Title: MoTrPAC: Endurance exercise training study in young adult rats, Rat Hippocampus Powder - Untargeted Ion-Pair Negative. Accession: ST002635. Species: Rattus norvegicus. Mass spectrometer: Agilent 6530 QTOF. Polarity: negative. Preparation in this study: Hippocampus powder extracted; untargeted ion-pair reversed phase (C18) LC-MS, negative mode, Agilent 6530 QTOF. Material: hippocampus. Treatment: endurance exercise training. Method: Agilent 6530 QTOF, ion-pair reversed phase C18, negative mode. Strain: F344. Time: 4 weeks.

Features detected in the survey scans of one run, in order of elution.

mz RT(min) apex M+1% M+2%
774.073 10.36 1.9e3 43 -
796.056 10.36 1.4e3 - -
1043.157 10.37 2.5e3 49 21
637.123 10.37 2.3e3 37 -
717.084 10.37 1.9e3 - -
572.218 10.37 1.9e3 - -
432.026 10.37 1.6e3 - -
1065.139 10.37 1.5e3 - -
665.063 10.37 1.5e3 - -
683.166 10.37 1.5e3 - -
771.094 10.37 1.3e3 - -
985.180 10.37 1.3e3 - -
495.021 10.37 1.2e3 - -
124.984 10.37 1.2e3 - -
667.107 10.39 3.6e3 29 -
752.095 10.39 3.4e3 34 -
963.196 10.39 3.0e3 - -
689.091 10.39 2.0e3 - -
1100.149 10.39 1.8e3 - -
870.040 10.39 1.4e3 - -
862.370 10.39 1.4e3 - -
768.088 10.39 1.3e3 - -
1037.152 10.39 1.2e3 - -
1073.179 10.39 1.1e3 - -
550.108 10.39 1.1e3 - -
517.094 10.39 1.0e3 - -
1072.177 10.39 9.3e2 - -
809.037 10.39 9.2e2 - -
1056.186 10.41 3.8e3 39 -
650.147 10.41 3.7e3 - -
1075.187 10.41 3.5e3 50 -
1158.134 10.41 3.2e3 39 -
749.114 10.41 3.1e3 32 -
933.247 10.41 3.1e3 47 -
730.113 10.41 3.0e3 39 -
727.132 10.41 3.0e3 38 -
1188.443 10.41 2.5e3 47 -
1015.164 10.41 2.5e3 42 -
991.135 10.41 1.9e3 45 -
1180.117 10.41 1.9e3 40 -
182.046 10.41 1.8e3 - -
1097.168 10.41 1.7e3 52 -
68.411 10.41 1.6e3 - -
854.043 10.41 1.4e3 - -
1166.460 10.41 1.3e3 108 -
1094.159 10.41 1.3e3 46 -
401.058 10.41 1.3e3 - -
1196.108 10.41 1.3e3 - -
95.254 10.41 1.2e3 - -
663.096 10.41 1.2e3 - -
1053.206 10.41 1.2e3 - -
97.353 10.41 1.0e3 - -
806.367 10.41 9.4e2 - -
1124.412 10.41 9.1e2 - -
146.046 10.42 3.7e3 - -
96.010 10.42 3.5e3 - -
68.162 10.42 3.3e3 - -
68.245 10.42 2.8e3 - -
68.078 10.42 2.6e3 - -
68.329 10.42 2.5e3 - -
1174.128 10.42 2.4e3 35 -
976.219 10.42 1.8e3 - -
95.350 10.42 1.8e3 - -
95.446 10.42 1.5e3 - -
611.146 10.42 1.5e3 - -
798.341 10.42 1.4e3 - -
643.080 10.42 1.3e3 - -
998.202 10.42 1.3e3 - -
429.050 10.42 1.2e3 - -
840.389 10.42 1.1e3 - -
68.494 10.42 9.8e2 - -
126.012 10.42 9.5e2 - -
1146.398 10.42 8.9e2 - -
848.057 10.44 3.0e3 - -
823.152 10.44 1.6e3 - -
69.910 10.44 1.2e3 - -
672.131 10.44 1.2e3 - -
67.995 10.44 1.2e3 - -
1013.176 10.46 3.0e3 33 -
790.168 10.46 2.1e3 - -
1035.159 10.46 1.4e3 49 -
70.077 10.46 1.3e3 - -
69.994 10.46 1.1e3 - -
1158.167 10.49 2.1e3 66 -
587.096 10.49 1.4e3 49 -
693.189 10.51 2.7e3 - -
191.020 10.51 1.8e3 - -
671.205 10.51 1.8e3 - -
833.103 10.51 1.2e3 - -
743.028 10.51 1.1e3 - -
653.233 10.51 9.3e2 - -
506.026 10.52 1.2e3 - -
692.195 10.52 1.2e3 - -
1194.142 10.52 1.1e3 - -
715.169 10.52 9.1e2 - -
991.083 10.54 3.3e3 - -
446.062 10.54 2.1e3 - -
695.282 10.54 2.0e3 41 -
874.152 10.54 1.9e3 - -
1081.378 10.54 1.9e3 76 -
